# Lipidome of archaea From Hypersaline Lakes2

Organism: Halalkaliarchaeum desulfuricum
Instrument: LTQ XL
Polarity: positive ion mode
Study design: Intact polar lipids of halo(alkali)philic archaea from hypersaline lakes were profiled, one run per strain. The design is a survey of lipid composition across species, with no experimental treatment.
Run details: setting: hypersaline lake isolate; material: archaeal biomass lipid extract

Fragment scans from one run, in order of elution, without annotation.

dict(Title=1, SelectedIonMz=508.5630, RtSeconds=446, mz=[489.5088, 490.6811, 491.4758, 492.4426], int=[32, 15, 100, 26])

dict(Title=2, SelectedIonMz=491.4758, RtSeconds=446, mz=[133.0984, 151.1802, 169.1278, 177.2019, 178.2069, 183.1155, 195.0474, 221.1836, 239.2031, 240.2351, 261.2975, 296.6854, 339.2984, 341.2457, 371.3096, 383.2850, 385.1665, 386.4004, 389.1687, 403.3966, 445.3958, 447.4174, 457.3844, 458.4320], int=[47, 4, 2, 14, 1, 1, 3, 7, 100, 10, 2, 1, 3, 20, 1, 2, 18, 3, 1, 5, 1, 9, 4, 3])

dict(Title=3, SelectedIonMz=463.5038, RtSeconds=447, mz=[117.1219, 133.0800, 134.1121, 139.1377, 155.1941, 169.2097, 177.2174, 195.2224, 221.2106, 224.8114, 239.1797, 240.1708, 313.3011, 314.2899, 355.2763, 357.2849, 358.3683, 375.3680, 443.4220, 444.3627, 445.4252, 461.4339], int=[2, 68, 3, 2, 2, 1, 20, 4, 9, 1, 100, 10, 26, 5, 2, 27, 5, 7, 5, 2, 2, 3])

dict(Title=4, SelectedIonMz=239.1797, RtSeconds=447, mz=[133.1630, 134.1791, 151.1508, 177.2005, 178.1168, 195.1725, 221.2159], int=[100, 6, 10, 29, 5, 8, 4])

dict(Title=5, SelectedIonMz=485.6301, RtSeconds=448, mz=[235.1744, 317.1841, 337.2011, 360.2545, 424.1997, 425.4142, 450.0184, 465.3111, 466.4780, 467.4580, 468.3823, 469.2550, 472.3753, 483.3595], int=[7, 5, 7, 5, 5, 19, 7, 15, 48, 23, 15, 7, 6, 100])

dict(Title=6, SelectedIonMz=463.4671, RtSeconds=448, mz=[97.1299, 117.1547, 139.1419, 151.1557, 155.0726, 169.0813, 177.1059, 178.1964, 195.2399, 221.2658, 225.2621, 239.2400, 240.2878, 269.2856, 270.2672, 313.2859, 314.3405, 356.6643, 357.2848, 358.2833, 375.4420, 419.4345, 420.4193, 443.3886, 444.3971, 445.3735, 461.4871], int=[3, 2, 1, 4, 2, 1, 17, 1, 4, 8, 2, 100, 10, 8, 1, 31, 4, 2, 23, 5, 7, 9, 3, 4, 2, 2, 2])

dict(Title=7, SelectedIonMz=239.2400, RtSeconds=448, mz=[89.0482, 133.1226, 134.1457, 177.0973, 196.2057, 221.2715], int=[25, 100, 5, 21, 1, 3])

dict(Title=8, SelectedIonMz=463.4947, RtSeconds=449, mz=[111.1415, 133.0757, 134.1502, 141.0981, 151.1245, 177.1906, 195.1340, 221.2487, 225.2186, 239.1111, 240.2367, 267.2403, 269.3362, 313.2566, 314.2630, 357.2995, 358.3670, 375.4220, 376.4420, 419.4092, 420.5172, 443.3148], int=[3, 60, 3, 2, 5, 21, 4, 9, 2, 100, 9, 2, 6, 25, 5, 24, 5, 5, 2, 13, 3, 1])

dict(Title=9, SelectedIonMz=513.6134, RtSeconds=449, mz=[493.5704, 495.4598, 496.4999, 511.4395], int=[1, 2, 1, 100])

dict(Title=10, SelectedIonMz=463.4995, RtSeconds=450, mz=[127.1451, 133.1007, 134.1418, 139.1638, 141.1558, 169.0316, 177.2102, 195.2127, 221.1606, 225.2044, 239.1891, 240.1831, 269.3258, 313.3249, 314.3293, 355.1569, 357.2858, 358.3327, 375.4124, 376.4605, 419.4387, 420.4920, 443.3513, 445.5169, 461.4119], int=[1, 62, 3, 1, 1, 1, 19, 5, 8, 2, 100, 8, 7, 26, 5, 1, 26, 6, 4, 1, 11, 3, 3, 2, 2])

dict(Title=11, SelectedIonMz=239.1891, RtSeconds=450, mz=[89.1104, 177.1671, 195.2409, 221.2134], int=[100, 99, 23, 22])

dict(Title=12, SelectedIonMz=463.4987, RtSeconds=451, mz=[117.1021, 133.1491, 134.1608, 139.1720, 141.0965, 168.9990, 177.1158, 195.2331, 221.2698, 225.2874, 239.2058, 240.2083, 267.3047, 269.2119, 270.3357, 313.3248, 357.2193, 358.3023, 375.3926, 419.4125], int=[2, 59, 3, 1, 3, 1, 19, 5, 7, 2, 100, 8, 2, 7, 1, 25, 24, 5, 4, 12])

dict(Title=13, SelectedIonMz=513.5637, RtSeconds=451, mz=[301.2778, 493.5364, 494.4948, 495.4522, 496.5014, 497.3877, 511.4026], int=[1, 2, 3, 4, 2, 1, 100])

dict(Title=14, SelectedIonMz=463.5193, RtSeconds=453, mz=[99.0735, 125.1598, 127.1490, 169.2138, 177.1840, 195.1776, 221.1823, 225.1602, 239.1886, 240.1813, 269.2265, 313.3293, 314.3809, 357.1909, 358.3233, 375.3539, 419.4354, 443.3808, 444.4362, 445.4201, 461.5435], int=[1, 2, 1, 1, 20, 3, 9, 2, 100, 7, 8, 24, 4, 25, 6, 5, 11, 2, 2, 2, 4])

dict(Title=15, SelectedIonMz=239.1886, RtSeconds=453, mz=[91.1197, 133.1090, 151.1501, 177.1923, 195.2208, 221.2334], int=[2, 100, 4, 21, 6, 6])

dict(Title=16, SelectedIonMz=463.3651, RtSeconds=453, mz=[97.1175, 117.1321, 125.1113, 133.1267, 134.1748, 139.1594, 141.1584, 151.1268, 177.1776, 178.2210, 195.1950, 221.1694, 225.2032, 239.1727, 240.2158, 313.2356, 357.2775, 358.2248, 419.4004], int=[3, 2, 3, 59, 3, 1, 1, 5, 18, 2, 6, 9, 3, 100, 9, 23, 24, 4, 11])

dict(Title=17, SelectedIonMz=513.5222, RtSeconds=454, mz=[301.3145, 477.2853, 493.3294, 494.4290, 495.3839, 496.5269, 511.4347], int=[2, 2, 3, 3, 4, 2, 100])

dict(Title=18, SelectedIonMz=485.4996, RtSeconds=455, mz=[175.2176, 233.2123, 335.1434, 337.2840, 423.1388, 425.4299, 428.6514, 442.0667, 448.8082, 449.5274, 465.4746, 466.4632, 467.5244, 468.3297, 469.4195, 483.4294], int=[8, 5, 8, 16, 16, 10, 9, 6, 8, 6, 35, 100, 47, 12, 14, 46])

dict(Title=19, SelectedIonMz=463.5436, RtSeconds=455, mz=[97.1316, 99.1383, 113.1206, 127.1291, 133.0812, 134.1785, 141.1453, 177.1919, 178.1617, 195.1413, 221.1603, 239.1956, 240.2178, 313.2975, 314.2881, 357.2827, 358.3915, 375.3591, 401.3716, 419.4366, 420.4710, 443.4179, 444.4386, 445.4079, 461.3322], int=[3, 1, 1, 1, 63, 3, 2, 20, 1, 4, 9, 100, 9, 25, 4, 22, 5, 7, 1, 12, 3, 3, 1, 2, 3])

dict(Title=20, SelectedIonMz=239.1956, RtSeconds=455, mz=[89.0690, 151.1854, 177.1835, 177.9716, 195.2497, 221.2490, 222.1861], int=[86, 44, 100, 2, 24, 14, 3])

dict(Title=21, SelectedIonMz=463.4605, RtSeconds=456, mz=[97.1342, 133.1519, 151.1935, 153.0470, 177.2255, 178.1180, 195.2230, 221.2235, 225.2264, 239.2426, 269.2875, 270.3284, 313.3131, 314.3641, 357.2527, 358.4009, 375.3967, 376.3067, 419.4539], int=[3, 61, 5, 1, 23, 1, 3, 9, 2, 100, 8, 1, 27, 5, 26, 5, 7, 1, 12])

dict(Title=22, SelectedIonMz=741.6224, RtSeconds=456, mz=[225.2639, 299.3704, 369.3826, 421.5187, 451.3840, 477.4960, 493.5357, 495.5743, 509.4373, 511.4848, 517.4174, 529.5618, 539.4969, 545.3780, 549.5126, 563.6270, 581.5714, 635.6514, 646.8669, 647.6516, 649.6619, 665.7101, 669.6619, 681.6899, 682.6138, 683.5607, 687.6318, 688.6166, 703.6189, 705.5592, 706.7183, 721.6357, 722.7755, 723.6774, 724.7233, 739.5659], int=[16, 3, 5, 4, 7, 3, 6, 4, 4, 8, 7, 10, 3, 6, 6, 9, 19, 3, 3, 4, 4, 5, 7, 6, 4, 10, 24, 8, 4, 52, 17, 10, 19, 100, 28, 8])

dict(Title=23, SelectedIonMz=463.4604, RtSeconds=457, mz=[113.1221, 133.0888, 134.1664, 141.1411, 151.1829, 153.0243, 155.1725, 221.1862, 225.0811, 239.2439, 240.2501, 313.2678, 314.3396, 357.2779, 358.3522, 375.3281, 376.4468, 419.4129, 420.3287, 427.2586, 443.3860, 444.5363, 445.3959, 447.4096, 461.4423], int=[1, 66, 3, 2, 4, 1, 2, 9, 2, 100, 12, 30, 6, 28, 5, 8, 2, 12, 3, 1, 2, 2, 3, 1, 2])

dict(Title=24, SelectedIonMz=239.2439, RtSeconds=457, mz=[133.1684, 134.1620, 177.0916, 221.2751], int=[100, 2, 31, 5])

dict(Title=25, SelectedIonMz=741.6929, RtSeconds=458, mz=[209.2238, 211.2550, 225.2600, 369.3959, 383.2278, 421.4135, 437.5100, 451.4531, 489.5753, 493.4707, 495.5173, 511.4722, 513.4741, 517.6993, 529.5650, 545.3559, 549.5313, 563.5122, 581.5590, 582.5278, 635.6044, 649.6968, 664.8710, 669.7609, 681.5936, 682.5505, 683.6099, 687.6064, 688.5353, 705.5240, 706.6176, 721.5734, 722.7742, 723.7012, 724.7088, 739.7070], int=[4, 4, 14, 5, 4, 4, 4, 5, 4, 6, 4, 7, 4, 8, 9, 7, 4, 14, 21, 5, 4, 5, 4, 6, 6, 7, 11, 29, 7, 47, 13, 8, 15, 100, 26, 5])

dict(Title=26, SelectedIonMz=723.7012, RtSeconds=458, mz=[225.1372, 371.3372, 373.3618, 419.4890, 477.2728, 492.3157, 493.4532, 495.3622, 507.4178, 511.4751, 513.3906, 527.3149, 529.0377, 539.5124, 545.4670, 549.5325, 561.5154, 563.6241, 581.6251, 582.9798, 610.2147, 629.7733, 630.4266, 631.6734, 647.6481, 665.5056, 669.7408, 670.6766, 686.5436, 687.6589, 688.6346, 703.6793, 704.8085, 705.6650, 706.6829, 721.6031], int=[4, 3, 16, 3, 5, 3, 4, 7, 3, 11, 3, 4, 3, 4, 3, 8, 3, 16, 16, 3, 3, 3, 3, 6, 6, 3, 5, 3, 6, 46, 7, 12, 18, 100, 26, 3])

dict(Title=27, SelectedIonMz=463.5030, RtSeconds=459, mz=[99.1236, 125.1526, 127.0957, 133.1703, 151.1289, 177.1608, 178.1328, 195.2230, 221.2622, 222.2030, 239.1686, 240.2337, 313.2189, 314.2148, 357.2616, 358.3134, 375.3490, 419.4107, 420.4154, 443.4684, 444.3732], int=[1, 2, 2, 66, 4, 24, 2, 5, 11, 1, 100, 10, 25, 7, 24, 5, 6, 12, 2, 2, 2])

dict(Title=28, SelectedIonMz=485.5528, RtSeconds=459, mz=[259.0610, 291.3107, 309.2048, 317.2269, 319.3369, 329.2709, 334.9966, 337.2356, 338.3598, 385.2747, 423.2845, 424.2105, 425.4120, 426.3872, 427.3848, 437.3061, 439.5097, 441.4975, 447.4765, 448.8375, 451.0721, 465.4110, 466.4223, 467.4600, 468.4147, 469.4108, 483.4983], int=[5, 16, 6, 6, 6, 6, 6, 17, 5, 7, 16, 8, 5, 9, 7, 7, 8, 7, 9, 14, 11, 50, 100, 55, 22, 28, 96])

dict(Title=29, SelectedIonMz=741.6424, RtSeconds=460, mz=[207.2114, 209.2086, 223.2033, 225.1807, 249.2651, 369.3510, 421.4987, 447.3865, 449.3721, 493.5320, 511.5206, 513.4672, 517.5851, 529.4584, 545.5118, 549.5866, 563.4880, 567.6277, 581.5461, 599.5701, 635.4715, 647.5596, 649.6766, 669.6288, 681.5053, 682.5709, 683.5363, 687.6015, 688.7496, 705.6641, 706.7360, 721.6453, 722.7486, 723.6048, 724.6074, 739.6352], int=[3, 4, 4, 17, 4, 7, 4, 3, 4, 6, 9, 5, 9, 9, 8, 5, 13, 4, 21, 4, 4, 4, 5, 6, 5, 7, 10, 30, 11, 53, 12, 9, 17, 100, 25, 8])

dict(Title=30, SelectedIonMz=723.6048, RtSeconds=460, mz=[221.0536, 261.1292, 325.2789, 329.3191, 373.3988, 382.8666, 421.4883, 479.4055, 493.4770, 494.5155, 495.5561, 509.5475, 511.4767, 513.5944, 523.4951, 541.6740, 543.4999, 545.5832, 549.4642, 555.4935, 563.5471, 567.5828, 573.3295, 579.3928, 581.5878, 591.4741, 665.6805, 669.7881, 687.0334, 687.6626, 688.6409, 703.9067, 704.7717, 705.6906, 706.7494, 721.4177], int=[3, 3, 3, 3, 10, 2, 3, 3, 14, 3, 3, 3, 10, 3, 4, 6, 3, 3, 3, 3, 10, 4, 3, 3, 10, 3, 3, 6, 6, 37, 11, 10, 20, 100, 18, 3])
